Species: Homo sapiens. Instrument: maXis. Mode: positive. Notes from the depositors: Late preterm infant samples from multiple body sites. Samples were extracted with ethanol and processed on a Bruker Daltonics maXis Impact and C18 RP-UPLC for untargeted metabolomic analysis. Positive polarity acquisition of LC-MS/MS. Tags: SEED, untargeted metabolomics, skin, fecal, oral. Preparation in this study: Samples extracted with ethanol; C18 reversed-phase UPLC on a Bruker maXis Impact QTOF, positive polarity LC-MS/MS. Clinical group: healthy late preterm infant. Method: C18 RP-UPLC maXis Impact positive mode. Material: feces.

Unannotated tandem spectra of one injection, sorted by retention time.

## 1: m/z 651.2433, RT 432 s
mass/charge          RA
    337.117         999
    338.121         214
    649.473         100

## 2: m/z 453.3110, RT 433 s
mass/charge          RA
    453.309         999
    450.302         598
    450.802         371
    451.304         209
    133.090         128
     89.061         123
    251.087          82
    451.808          64
    277.108          63
    105.038          58
    215.032          55
    181.043          54
    223.068          53
    144.080          51

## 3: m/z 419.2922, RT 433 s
mass/charge          RA
    419.292         999
    371.223         117
    169.020          78
    163.082          62
    105.034          46
    293.146          45
    353.215          44
    301.148          41
    133.091          31
    151.009          27
    357.243          27

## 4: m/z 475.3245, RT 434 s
mass/charge          RA
    475.323         999
    473.362         685
    472.313         297
    472.819         199
    133.090          84
     89.063          63
    289.175          41
    177.121          37
    450.305          32
    251.088          29

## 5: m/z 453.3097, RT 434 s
mass/charge          RA
    453.311         999
    450.301         541
    450.801         312
    451.295         160
     89.064         111
    133.091         106
    251.088          79
    205.060          63
    233.077          54
    428.275          54
    251.067          48
    321.129          48
    149.066          41
    357.244          39

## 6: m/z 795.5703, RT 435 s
mass/charge          RA
    795.571         999
    133.090           8
    792.621           7
    792.992           6

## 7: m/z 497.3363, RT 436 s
mass/charge          RA
    497.338         999
    494.328         173
    494.829         134
     89.062         122
    133.091          76
    495.334          75
    177.118          60
    241.228          49
    144.079          39
    433.211          39
    415.197          35
    251.093          32
     83.089          28
    340.232          24

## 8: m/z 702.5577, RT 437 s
mass/charge          RA
    133.090         999
    177.118         513
    702.557         493
     89.063         377
    685.527         233
    221.147         179
    365.148         158
    117.095         106
    503.323          97
     85.104          93
    686.536          85
    271.273          80
    127.152          78
    315.297          78

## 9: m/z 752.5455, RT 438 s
mass/charge          RA
    751.541         999
    752.544         401

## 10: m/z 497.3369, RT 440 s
mass/charge          RA
    497.335         999
    494.326         196
    494.829         156
     89.063         105
    133.090         103
    177.117          62
    495.339          45
    277.104          29
    144.082          28
     85.104          23
    459.318          22
    333.202          22
    221.147          20
    102.071          17

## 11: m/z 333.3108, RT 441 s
mass/charge          RA
    149.065         999
    105.036         253
    240.277         227
     91.056         164
    215.032          73
    150.068          58
    197.017          45

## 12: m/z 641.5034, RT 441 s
mass/charge          RA
    133.091         999
     89.062         428
    177.117         377
    221.144         173
    639.422         133
    183.217         110
     85.105         105
     71.087          99
    638.416          95
    459.303          70
    134.094          69
    117.094          57
    638.891          55
     87.046          51

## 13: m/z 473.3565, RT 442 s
mass/charge          RA
    473.360         999
    133.090          18
     89.063          15
    251.089          11
    177.115          11
    450.298          11
     85.104          10
    102.069           8
    318.217           8
    318.715           7
    471.347           7
    233.083           6
    277.100           6
    215.027           5

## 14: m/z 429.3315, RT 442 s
mass/charge          RA
    429.333         999
    406.275          18
    274.188          14
    309.288          13
    251.087          12
    207.063          11
    233.078          10
     89.061          10
    406.779           8
    133.089           8
    277.106           8
    105.036           7
    371.194           7
    215.033           6

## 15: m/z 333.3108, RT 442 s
mass/charge          RA
    240.276         999
     91.057         735
    149.064         422
    241.279         201
    105.036         112
    215.030          63
     92.059          53
    150.069          42

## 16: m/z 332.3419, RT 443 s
mass/charge          RA
    240.276         999
    332.342         965
     91.057         778
    149.065         199
    241.279         166
    105.036          75
     92.060          60

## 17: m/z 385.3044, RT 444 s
mass/charge          RA
    385.305         999
    251.089          55
    277.105          52
    362.246          41
    181.044          30
    161.072          29
    207.061          28
    233.075          27
    321.132          27
    365.160          20
    249.125          17
    163.030          17
    293.151          14
    362.749          13

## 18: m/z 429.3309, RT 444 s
mass/charge          RA
    429.333         999
    251.089          39
     89.063          34
    207.060          25
    406.277          22
    149.066          22
    274.190          21
    407.074          21
    233.076          19
    427.322          18
    133.091          17
    309.294          15
    197.019          14
    277.106          13

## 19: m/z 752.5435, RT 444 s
mass/charge          RA
    751.541         999
    752.545         379

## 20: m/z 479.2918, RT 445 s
mass/charge          RA
    219.012         999
    137.004         431
    191.016         168
    349.152         105
    237.023          96
    201.001          95
    293.089          94
    275.077          78
    133.090          67
    220.015          58
     89.062          46
    193.069          45

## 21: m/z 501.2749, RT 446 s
mass/charge          RA
    501.274         999
    215.051         226
    445.209         220
    371.135          89
    427.199          86
    498.337          82
    399.199          70
    446.213          68
    401.216          53
    443.348          48
    345.151          48
    499.373          46
    216.055          41
    389.148          40

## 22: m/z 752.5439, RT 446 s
mass/charge          RA
    751.540         999
    752.544         380

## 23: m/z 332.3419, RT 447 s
mass/charge          RA
    240.276         999
    332.342         925
     91.057         747
    149.064         414
    241.281         159
    105.038          98
    150.067          41

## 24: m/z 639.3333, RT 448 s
mass/charge          RA
    325.209         999
    337.115         686
    326.212         186
    338.119         135
    133.090          78
    636.436          66
     89.062          54
    177.118          47

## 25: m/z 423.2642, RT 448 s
mass/charge          RA
    180.996         999
    153.000         451
    162.984         343
    199.007         166
    134.988         103
    181.999          47
    237.060          45

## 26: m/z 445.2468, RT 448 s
mass/charge          RA
    443.349         999
    445.247         675
    389.182         304
    315.107         205
    179.074         189
    259.043         161
    333.118         125
    371.171          52
    343.176          49
    390.186          46
    177.034          42
    287.112          42

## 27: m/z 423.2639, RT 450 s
mass/charge          RA
    180.996         999
    153.000         495
    162.984         362
    199.007         172
    134.988         114
    181.999          41
    237.060          41

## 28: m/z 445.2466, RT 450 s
mass/charge          RA
    443.348         999
    445.246         207
    389.182          93
    315.107          70
    179.074          65
    259.042          51
    333.117          44

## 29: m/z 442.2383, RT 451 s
mass/charge          RA
    389.182         999
    315.107         724
    179.074         601
    259.042         521
    333.118         448
    180.996         258
    343.175         166
    177.035         160
    371.172         158
    287.111         147
    277.054         127
    390.187          99
    231.044          77
    289.127          71

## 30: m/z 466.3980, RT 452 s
mass/charge          RA
    180.996         999
     89.063         734
    133.090         621
    177.117         236
     85.105         175
    162.985         167
    152.999         149
    237.059         143
    199.006         141
    283.185         105
    252.173          95
     71.085          79
     83.089          72
     87.047          71

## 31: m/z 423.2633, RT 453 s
mass/charge          RA
    180.995         999
    152.999         540
    162.984         361
    199.006         177
    134.988         120
    237.061          45
    181.999          42

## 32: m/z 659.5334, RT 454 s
mass/charge          RA
    133.090         999
    177.118         599
     89.062         491
    183.217         184
    641.503         182
    459.291         135
     85.104         106
    221.145         102
    659.532          95
    642.504          94
    117.096          80
    227.245          71
    315.299          71
    127.151          69

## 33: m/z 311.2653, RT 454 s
mass/charge          RA
    149.065         999
    105.037         498
    311.269         226
    215.028          67

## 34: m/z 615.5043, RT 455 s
mass/charge          RA
    133.090         999
    177.118         537
     89.063         510
    415.267         202
    597.475         185
    183.216         167
     85.104         100
    221.144          92
    271.273          81
    598.475          74
    178.121          67
    315.300          58
    239.157          55
    117.095          47

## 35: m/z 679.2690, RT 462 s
mass/charge          RA
    365.146         999
    337.114         519
    677.498         495
    366.149         181
    338.118         104

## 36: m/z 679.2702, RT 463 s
mass/charge          RA
    365.146         999
    337.114         502
    677.499         442
    366.150         251
    338.117         102

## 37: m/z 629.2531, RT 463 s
mass/charge          RA
    629.254         999
    261.117         253
    409.137         226
    507.215         117
    410.141          70
    133.090          65
    262.121          46
    177.118          43
     89.062          35
    163.081          35
    415.270          32
    337.113          30
    508.217          23
    611.496          20

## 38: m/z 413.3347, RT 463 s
mass/charge          RA
    413.334         999
    131.088          20

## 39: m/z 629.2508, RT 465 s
mass/charge          RA
    629.252         999
    409.136         271
    261.116         270
    507.212         117
    410.136          59
    133.090          53
    262.120          50
    508.215          43
    337.114          26
    287.094          24
    409.074          20
    163.078          19
    177.120          17
     89.062          15

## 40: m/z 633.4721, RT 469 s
mass/charge          RA
    633.471         999
    337.116          16
    630.262          14
    631.442          13
    630.419          10
    631.268           9
    410.144           8

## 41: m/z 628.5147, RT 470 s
mass/charge          RA
    133.090         999
    177.118         888
    337.115         861
     89.061         781
    261.117         586
    611.490         543
    628.515         513
    625.043         375
    415.258         360
    221.147         337
     85.102         325
    149.063         321
    270.323         291

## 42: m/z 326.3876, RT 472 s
mass/charge          RA
    326.387         999
    186.228         233
    187.230          29
    105.035          28
     95.089          27

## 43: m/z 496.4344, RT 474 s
mass/charge          RA
    133.089         999
    493.336         798
     89.060         754
    337.114         603
    135.117         584
     85.103         528
    177.116         478
    181.057         478

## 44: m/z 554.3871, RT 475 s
mass/charge          RA
    554.386         999
    551.378          62
    505.342          38
    551.873          34
    551.301          29

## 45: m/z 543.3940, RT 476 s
mass/charge          RA
    337.115         999
     89.062         577
    447.306         417
    133.088         384
    117.091         276
    331.224         265
    175.139         224
    541.361         215

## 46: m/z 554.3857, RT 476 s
mass/charge          RA
    554.386         999
    551.397          64
    337.112          47
    551.646          40
    551.371          37
    552.383          34

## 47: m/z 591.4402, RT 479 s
mass/charge          RA
    411.372         999
    412.375         312
    589.442         230
    413.381          47
    429.385          42

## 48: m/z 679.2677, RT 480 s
mass/charge          RA
    365.145         999
    337.113         585
    677.496         330
    366.148         235
    338.115         103

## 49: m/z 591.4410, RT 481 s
mass/charge          RA
    411.372         999
    589.442         439
    412.377         270
    591.445          43

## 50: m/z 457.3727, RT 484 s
mass/charge          RA
    455.364         999
    421.357         660
    422.359         321
    439.367         231
    437.352         152
    215.148         117
    173.137         104
    147.121          95
    403.344          79
    149.064          71
    149.135          66
    440.373          65
    423.364          63
     95.089          57

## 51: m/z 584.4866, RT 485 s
mass/charge          RA
    133.089         999
    177.118         455
    337.114         337
     89.063         237
    371.243         231
    117.095         208
    197.229         159

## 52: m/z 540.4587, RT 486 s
mass/charge          RA
     89.061         999
    133.088         723
    177.117         501
    523.436         328
    115.077         167
    387.243         157

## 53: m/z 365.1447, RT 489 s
mass/charge          RA
    365.144         999
    243.111          48
    105.032          41

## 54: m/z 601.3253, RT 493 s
mass/charge          RA
    601.324         999
    315.104         325
    545.261         152
    259.040         142
    527.249         136
    179.072          93
    471.185          90
    499.255          88
    316.108          50
    501.270          45
    546.265          38
    528.255          33
    443.192          30
    500.260          29

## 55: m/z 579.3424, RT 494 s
mass/charge          RA
    263.001         999
    180.994         479
    235.006         362
    244.990         208
    319.065         162
    199.004         109
    264.005         105
    237.058          93
    219.010          91
    162.983          83
    449.203          70
    152.998          68
    216.995          64
    375.129          59

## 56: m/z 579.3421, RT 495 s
mass/charge          RA
    263.001         999
    180.994         460
    235.006         371
    244.990         180
    319.065         130
    199.005         103
    162.983          83
    264.005          82
    216.995          80
    219.009          79
    449.204          79
    237.058          78
    152.999          76
    375.128          46

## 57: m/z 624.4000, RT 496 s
mass/charge          RA
    622.042         999
    540.018         110

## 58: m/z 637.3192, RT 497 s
mass/charge          RA
    581.256         999
    637.318         386
    393.096         369
    525.192         330
    582.258         329
    337.031         257
    526.197          70
    147.120          69
    394.098          54
    469.126          52
    583.261          51
    239.053          45

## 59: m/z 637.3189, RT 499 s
mass/charge          RA
    581.256         999
    393.095         409
    637.320         380
    582.259         329
    525.192         327
    337.032         300
    526.196         109
    147.120          88
    583.261          72
    469.129          71
    394.097          68
    239.052          46
    325.204          40

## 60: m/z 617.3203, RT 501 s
mass/charge          RA
    617.321         999
    540.018         409
    315.103         202
    269.142         183
    478.000         180
    558.025         154
    561.255         136
    476.001          97
    259.041          94
    543.245          89
    393.980          77
    331.100          72
    455.997          71
    389.183          66

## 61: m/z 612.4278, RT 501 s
mass/charge          RA
    612.428         999
    609.352         115
    180.993          66
    610.358          56
    315.109          47
    269.142          45
    117.094          40
    609.417          35
    610.412          35
    389.178          31
    337.118          26
    561.255          25
    275.032          21
    175.139          21

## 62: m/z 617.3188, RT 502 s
mass/charge          RA
    617.318         999
    540.017         699
    315.103         300
    477.999         275
    558.032         230
    269.142         183
    393.978         171
    259.038         139
    476.004         138
    389.179         137
    455.998         116
    179.073         114
    613.937         105
    415.977          99

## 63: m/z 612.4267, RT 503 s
mass/charge          RA
    612.428         999
    609.352         198
    610.353          79
    315.111          43
    337.105          33
    269.146          30
    283.270          28
    180.996          27
    117.093          25
    409.132          20
    175.142          19
    543.258          19
    155.075          18
    561.253          18

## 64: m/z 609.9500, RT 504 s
mass/charge          RA
    117.093         999
    447.303         580
    331.218         543
    337.116         529
    607.465         497
    175.137         488
    215.151         484
    283.270         470
    607.428         456
    505.349         442
     99.013         415
    233.179         415
    180.994         377
    417.249         373

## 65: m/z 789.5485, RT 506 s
mass/charge          RA
    789.548         999
    337.113          72
    184.075          53
    309.284          37
    445.247          37
    475.323          37
    310.293          32
    365.145          32
    338.111          22
    551.335          21
    133.084          15

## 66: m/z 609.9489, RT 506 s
mass/charge          RA
    606.912         999
    606.411         447
    607.913         220
    607.434         204
    117.096         173
    175.137         162
    233.180         127
    447.317         122
    505.290         118
    608.427         113
    153.128          98

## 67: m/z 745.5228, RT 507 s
mass/charge          RA
    745.522         999
    310.287          30
    309.288          22
    311.290          17
    337.107          12

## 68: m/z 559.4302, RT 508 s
mass/charge          RA
    559.428         999
    519.317          89
    337.113          80
    520.324          67
    521.322          40

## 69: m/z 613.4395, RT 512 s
mass/charge          RA
    613.442         999
    611.418         255
    611.920         183
    610.357          34
    317.178          25
    337.115          23
    133.088          13

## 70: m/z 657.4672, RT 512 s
mass/charge          RA
    657.469         999
    338.116          87
    337.110          72
    655.448          63
    339.119          56

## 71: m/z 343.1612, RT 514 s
mass/charge          RA
    163.079         999
    105.035         759
    324.333         115

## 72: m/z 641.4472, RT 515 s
mass/charge          RA
    641.449         999
    325.207          74
    337.113          64
    505.345          34
    175.134          25
    389.257          24
    297.281          22
    639.396          19
    117.094          17
    447.306          17
    338.108          16
    365.141          13
    639.470          12

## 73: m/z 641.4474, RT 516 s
mass/charge          RA
    641.448         999
    337.112          80
    325.206          69
    117.093          33
    505.341          30
    563.392          28
    233.181          26
    175.137          23
    639.451          21
    447.299          21
    338.111          15
    389.256          15
    621.444          15
    331.216          14

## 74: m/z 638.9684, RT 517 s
mass/charge          RA
    337.109         999
    325.203         888
    117.092         574
    505.346         355
    447.301         291
    115.077         260
    186.125         252
    563.388         248
    635.460         235
    621.426         231
    637.461         206
    157.112         196
    303.146         190
    175.136         186

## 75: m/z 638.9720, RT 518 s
mass/charge          RA
    337.110         999
    325.206         758
    117.091         358
    447.299         348
    637.453         249
    175.141         238
    505.341         223
    233.179         189
    636.504         181
    338.117         168
    326.207         159
    228.948         151
    297.280         146
    506.347         134

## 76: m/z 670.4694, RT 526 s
mass/charge          RA
    670.466         999
    365.145          54
    667.518          47
    447.299          38
    337.110          32
    175.139          31
    325.202          24
    331.215          22
    389.264          21
     87.047          19

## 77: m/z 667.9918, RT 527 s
mass/charge          RA
    337.113         999
    117.092         936
    447.301         861
    665.440         794
    175.136         774
    664.475         442
    313.204         438
    666.458         422
    563.382         407
    338.114         391
    365.144         363
    621.421         359
    325.207         332
    291.226         312

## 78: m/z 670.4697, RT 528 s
mass/charge          RA
    670.468         999
    117.092          31
    447.307          31
    667.514          31
    337.109          27
    175.135          25
    389.258          20
    667.461          20
    365.146          19
    505.341          18
    313.203          15
    157.109          15
    563.386          14
    325.202          14

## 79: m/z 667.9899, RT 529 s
mass/charge          RA
    117.094         999
    389.259         567
    325.208         395
    365.142         386
    447.300         365
    621.427         351
    175.139         334
    563.382         323
    337.110         289
    505.341         283
    291.225         252
    331.212         218
    157.106         178
    390.260         176

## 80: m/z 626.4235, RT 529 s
mass/charge          RA
    623.042         999
    626.423         574
    624.046         262
    541.016         120
    622.036          47
    479.001          41

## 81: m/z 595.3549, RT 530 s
mass/charge          RA
    595.355         999
    593.339         536
    539.289         101
    337.108          89
    537.276          68
    281.138          54

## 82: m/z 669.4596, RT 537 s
mass/charge          RA
    669.460         999
    115.078          95
    337.107          88
    325.206          76
    197.013          71
    666.764          67
    667.451          67
    365.139          58
    667.525          56
    185.117          52
    667.089          51
    666.501          44

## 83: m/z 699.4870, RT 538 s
mass/charge          RA
    699.489         999
    117.094          49
    447.294          39
    337.108          37
    563.379          28
    621.425          26
    233.180          23
    679.471          23
    697.481          23
    186.128          22
    505.341          22
    311.301          21
    175.136          17
    313.204          17

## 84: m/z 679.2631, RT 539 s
mass/charge          RA
    365.142         999
    337.110         510
    366.146         174
    338.115          89

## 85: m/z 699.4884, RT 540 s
mass/charge          RA
    699.489         999
    117.093          43
    389.257          31
    175.136          27
    505.342          25
    563.389          24
    679.468          20
    447.297          17
    331.210          16
    621.420          16
    313.203          14
    186.127          13
    311.305          13
    337.115          11

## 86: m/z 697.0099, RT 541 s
mass/charge          RA
    117.093         999
    447.301         800
    621.430         579
    389.259         558
    505.346         491
    175.135         486
    157.107         478
    186.126         460
    563.388         443
    331.217         401
    313.204         398
    695.480         393
    115.078         252
    679.462         252

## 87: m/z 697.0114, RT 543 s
mass/charge          RA
    447.299         999
    117.094         724
    563.384         632
    621.425         622
    175.134         606
    505.337         591
    694.473         556
    389.258         544
    157.105         534
    693.465         518
    313.201         442
    331.217         379
    695.466         328
    679.471         312

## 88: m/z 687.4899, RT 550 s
mass/charge          RA
    684.464         999
    684.965         799
    685.467         561
    685.965         157
    115.078          88
    661.462          53
    685.360          44

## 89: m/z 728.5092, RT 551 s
mass/charge          RA
    728.509         999
    725.508         203
    725.841         201
    726.180         171
    726.512          81
    117.093          54
    389.258          39
    724.982          39
    563.384          36
    447.293          27
    505.342          26
    337.110          25
    175.134          25
    331.219          22

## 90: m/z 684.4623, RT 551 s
mass/charge          RA
    684.464         999
    366.145         110
    338.114          81
    680.943          73
    365.143          72
    337.112          64
    681.452          61
    367.149          60
     87.045          54
    115.077          49
    661.466          45
    661.960          38
    295.013          37
    563.389          31

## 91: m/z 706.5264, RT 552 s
mass/charge          RA
    365.142         999
    117.093         227
    366.146         216
    175.135         160
    115.077         121
    108.087         114
    233.175         106
    703.472         106
    157.124          97
    337.112          93
    137.108          73
    702.960          73
     87.045          72
    651.352          68
